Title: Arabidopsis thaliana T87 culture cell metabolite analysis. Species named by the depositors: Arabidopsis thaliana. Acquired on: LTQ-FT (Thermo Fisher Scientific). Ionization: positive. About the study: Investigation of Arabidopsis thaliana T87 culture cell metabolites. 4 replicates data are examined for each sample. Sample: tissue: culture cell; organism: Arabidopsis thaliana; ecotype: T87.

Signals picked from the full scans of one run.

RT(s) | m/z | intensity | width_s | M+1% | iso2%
304 | 265.015 | 8.4e4 | 9 | - | -
305 | 280.993 | 1.7e5 | 10 | - | -
307 | 213.018 | 7.4e4 | 4 | - | -
307 | 208.039 | 6.7e4 | 9 | - | -
308 | 213.018 | 7.7e4 | 17 | - | -
315 | 265.015 | 8.3e4 | 20 | - | -
323 | 213.018 | 9.5e4 | 7 | - | -
324 | 257.977 | 6.6e4 | 20 | - | -
325 | 294.264 | 7.3e4 | 3 | - | -
331 | 294.264 | 1.3e5 | 9 | - | -
340 | 287.162 | 2.1e5 | 16 | - | -
340 | 526.758 | 5.8e4 | 7 | - | -
343 | 542.732 | 1.3e5 | 9 | - | -
343 | 710.656 | 7.4e4 | 9 | - | -
344 | 626.694 | 9.9e4 | 9 | - | -
344 | 544.731 | 6.3e4 | 9 | - | -
350 | 606.636 | 5.7e4 | 8 | - | -
351 | 692.596 | 8.8e4 | 7 | - | -
351 | 608.634 | 6.5e4 | 7 | - | -
351 | 776.557 | 6.4e4 | 9 | - | -
351 | 364.780 | 5.8e4 | 10 | - | -
352 | 448.742 | 8.0e4 | 10 | - | -
353 | 290.847 | 1.8e5 | 6 | - | -
353 | 702.624 | 1.1e5 | 5 | - | -
353 | 616.665 | 1.0e5 | 7 | - | -
353 | 700.627 | 1.0e5 | 6 | - | -
353 | 784.588 | 9.2e4 | 5 | - | -
353 | 532.704 | 8.8e4 | 11 | - | -
353 | 786.586 | 8.8e4 | 6 | - | -
353 | 534.701 | 8.1e4 | 6 | - | -
353 | 870.546 | 7.6e4 | 5 | - | -
354 | 542.732 | 2.5e5 | 5 | - | -
354 | 626.694 | 1.8e5 | 5 | - | -
354 | 458.771 | 1.8e5 | 5 | - | -
354 | 710.656 | 1.6e5 | 5 | - | -
354 | 374.809 | 1.5e5 | 5 | - | -
354 | 712.653 | 1.3e5 | 5 | - | -
354 | 544.730 | 1.2e5 | 5 | - | -
354 | 628.692 | 9.5e4 | 5 | - | -
354 | 618.663 | 8.4e4 | 12 | - | -
354 | 796.614 | 7.6e4 | 7 | - | -
354 | 954.508 | 7.0e4 | 5 | - | -
354 | 868.548 | 7.0e4 | 5 | - | -
354 | 878.578 | 6.4e4 | 4 | - | -
354 | 206.886 | 6.4e4 | 9 | - | -
354 | 880.575 | 6.2e4 | 5 | - | -
354 | 952.510 | 5.9e4 | 4 | - | -
355 | 794.616 | 1.1e5 | 5 | - | -
355 | 460.769 | 7.2e4 | 6 | - | -
366 | 705.186 | 6.8e4 | 6 | 30 | -
367 | 399.145 | 6.2e4 | 7 | - | -
371 | 295.113 | 6.4e4 | 7 | 16 | -
371 | 396.260 | 5.7e4 | 7 | 25 | -
372 | 543.133 | 6.9e4 | 8 | 27 | -
373 | 652.231 | 2.2e5 | 8 | 25 | 6
377 | 352.270 | 8.9e4 | 10 | 22 | -
378 | 520.224 | 6.1e5 | 7 | 19 | 3
378 | 520.213 | 8.4e4 | 7 | 22 | -
378 | 282.109 | 8.1e4 | 9 | 31 | -
378 | 282.105 | 7.4e4 | 9 | 49 | -
379 | 564.214 | 2.2e6 | 9 | 22 | 3
379 | 871.271 | 4.2e5 | 8 | 37 | 11
379 | 980.367 | 2.3e5 | 6 | 41 | 15
379 | 456.120 | 1.1e5 | 11 | 18 | -
379 | 282.104 | 6.4e4 | 9 | 26 | -
380 | 282.107 | 1.7e5 | 9 | 22 | -
380 | 855.297 | 8.4e4 | 7 | 32 | -
380 | 462.219 | 6.5e4 | 9 | - | -
381 | 417.161 | 6.6e4 | 9 | - | -
381 | 455.117 | 6.6e5 | 12 | - | -
381 | 455.108 | 1.0e5 | 12 | 16 | -
381 | 439.143 | 8.5e4 | 10 | - | -
382 | 797.233 | 7.1e4 | 14 | 39 | -
382 | 434.187 | 6.8e4 | 12 | 21 | -
384 | 490.177 | 3.6e5 | 9 | 18 | -
385 | 832.293 | 6.9e4 | 6 | - | -
386 | 723.197 | 1.5e5 | 7 | 30 | -
387 | 685.241 | 6.3e4 | 6 | - | -
389 | 381.080 | 1.3e5 | 9 | - | -
389 | 543.133 | 6.9e4 | 15 | - | -
394 | 294.264 | 9.6e4 | 13 | 20 | -
394 | 695.273 | 8.4e4 | 5 | 24 | -
395 | 445.204 | 3.3e5 | 4 | 14 | -
395 | 533.220 | 1.2e5 | 5 | - | -
395 | 293.063 | 8.3e4 | 7 | - | -
395 | 547.164 | 7.8e4 | 4 | - | -
395 | 635.181 | 7.2e4 | 5 | - | -
396 | 272.134 | 6.4e4 | 7 | - | -
396 | 614.251 | 5.8e4 | 5 | - | -
397 | 1407.435 | 8.3e4 | 5 | - | -
398 | 723.197 | 2.2e5 | 15 | - | -
398 | 702.267 | 1.8e5 | 17 | 28 | -
398 | 1044.384 | 1.2e5 | 7 | 37 | 22
398 | 1386.504 | 9.3e4 | 7 | 62 | -
398 | 1065.312 | 8.8e4 | 5 | 47 | -
400 | 522.204 | 9.4e4 | 13 | - | -
402 | 458.187 | 6.9e4 | 6 | - | -
402 | 685.241 | 6.6e4 | 14 | - | -
402 | 381.080 | 5.3e5 | 10 | 13 | 7
402 | 381.074 | 1.0e5 | 10 | - | -
404 | 388.182 | 3.1e5 | 10 | 17 | -
404 | 343.123 | 7.2e4 | 10 | - | -
404 | 325.109 | 6.7e4 | 11 | 15 | -
405 | 360.150 | 3.7e5 | 11 | 12 | -
405 | 325.113 | 2.8e5 | 11 | 17 | -
405 | 707.223 | 1.3e5 | 14 | - | -
405 | 649.220 | 1.3e5 | 10 | 30 | -
405 | 360.145 | 6.7e4 | 8 | - | -
405 | 487.166 | 6.7e4 | 11 | - | -
406 | 365.106 | 8.7e4 | 10 | - | -
409 | 325.114 | 1.0e5 | 5 | - | -
410 | 241.121 | 7.2e4 | 9 | - | -
411 | 391.121 | 1.6e6 | 7 | 14 | 9
411 | 391.114 | 2.6e5 | 8 | 15 | 56
411 | 429.077 | 8.8e4 | 7 | - | -
412 | 624.134 | 1.2e5 | 6 | - | -
412 | 586.178 | 4.2e5 | 5 | 15 | 12
412 | 1239.443 | 6.6e4 | 7 | - | -
413 | 897.324 | 1.2e5 | 8 | 46 | -
413 | 374.105 | 7.7e4 | 8 | - | -
413 | 918.252 | 6.3e4 | 8 | - | -
414 | 555.207 | 3.0e5 | 7 | 18 | -
414 | 576.137 | 1.8e5 | 11 | 21 | -
414 | 560.163 | 9.6e4 | 11 | - | -
418 | 717.261 | 8.0e4 | 8 | 31 | -
418 | 738.190 | 7.0e4 | 6 | - | -
419 | 1206.440 | 8.0e4 | 7 | - | -
420 | 522.204 | 2.2e5 | 8 | 19 | -
420 | 543.133 | 1.8e5 | 8 | 22 | -
420 | 1026.372 | 7.2e4 | 6 | - | -
421 | 864.321 | 9.7e4 | 8 | 32 | -
421 | 527.159 | 6.5e4 | 7 | - | -
423 | 294.264 | 9.1e4 | 31 | 19 | -
424 | 707.223 | 6.9e4 | 13 | - | -
427 | 294.264 | 7.2e4 | 14 | - | -
428 | 744.084 | 8.8e4 | 4 | - | -
429 | 559.123 | 1.6e5 | 4 | - | -
429 | 256.081 | 9.9e4 | 4 | - | -
429 | 348.070 | 7.7e4 | 5 | - | -
429 | 484.117 | 6.2e4 | 5 | - | -
430 | 664.117 | 3.9e5 | 6 | 26 | -
431 | 613.160 | 4.8e5 | 5 | 24 | -
431 | 824.212 | 1.6e5 | 4 | - | -
431 | 307.083 | 1.1e5 | 5 | - | -
431 | 412.609 | 6.1e4 | 5 | - | -
432 | 249.206 | 6.1e4 | 21 | - | -
433 | 519.143 | 1.2e5 | 8 | - | -
435 | 460.203 | 8.4e4 | 6 | - | -
437 | 308.091 | 9.1e5 | 6 | 11 | 3
437 | 650.208 | 3.2e5 | 14 | 23 | -
438 | 615.176 | 2.0e5 | 11 | 30 | -
438 | 308.087 | 1.9e5 | 6 | - | -
441 | 308.091 | 8.6e5 | 9 | 3 | 6
452 | 294.265 | 7.1e4 | 4 | 22 | -
457 | 381.080 | 6.9e4 | 50 | - | -
458 | 360.150 | 8.6e4 | 49 | - | -
474 | 294.263 | 1.1e5 | 16 | - | -
485 | 294.264 | 1.1e5 | 15 | - | -
516 | 294.264 | 1.0e5 | 16 | - | -
527 | 294.264 | 9.5e4 | 34 | - | -
543 | 294.264 | 9.4e4 | 6 | - | -
552 | 615.036 | 6.0e4 | 36 | - | -
554 | 230.990 | 6.0e4 | 11 | - | -
575 | 210.060 | 1.3e5 | 27 | - | -
579 | 402.088 | 1.0e5 | 51 | - | -
582 | 407.044 | 1.4e5 | 59 | - | -
583 | 423.018 | 1.2e5 | 59 | - | -
586 | 230.990 | 8.4e4 | 55 | - | -
592 | 210.061 | 1.5e5 | 18 | - | -
601 | 210.061 | 1.3e5 | 20 | - | -
614 | 664.117 | 2.9e5 | 5 | 28 | -
614 | 615.176 | 1.8e5 | 4 | - | -
614 | 330.119 | 1.3e5 | 4 | - | -
614 | 971.200 | 8.6e4 | 3 | - | -
615 | 308.091 | 9.0e5 | 5 | 11 | 5
615 | 308.087 | 2.0e5 | 5 | 11 | 24
615 | 500.119 | 1.4e5 | 5 | - | -
618 | 308.092 | 3.2e5 | 5 | - | -
619 | 210.061 | 1.1e5 | 8 | - | -
621 | 210.061 | 1.2e5 | 14 | - | -
623 | 407.044 | 1.2e5 | 35 | - | -
623 | 402.088 | 8.2e4 | 28 | - | -
623 | 230.990 | 7.2e4 | 15 | - | -
652 | 294.264 | 6.3e4 | 6 | - | -
658 | 294.264 | 7.6e4 | 27 | 20 | -
664 | 210.061 | 9.2e4 | 6 | - | -
666 | 230.990 | 6.2e4 | 24 | - | -
670 | 402.088 | 9.5e4 | 20 | 23 | -
670 | 210.060 | 1.5e5 | 17 | - | -
670 | 407.044 | 1.2e5 | 23 | 17 | -
673 | 423.018 | 7.7e4 | 23 | - | -
713 | 294.264 | 7.9e4 | 51 | - | -
720 | 613.160 | 3.2e5 | 6 | 23 | 8
720 | 307.083 | 1.5e5 | 7 | 32 | -
722 | 307.083 | 1.5e5 | 6 | 34 | -
733 | 294.265 | 6.4e4 | 8 | - | -
746 | 294.264 | 7.7e4 | 22 | - | -
784 | 268.104 | 3.3e5 | 6 | 12 | -
784 | 268.101 | 7.4e4 | 6 | - | -
802 | 286.092 | 8.5e4 | 8 | 15 | -
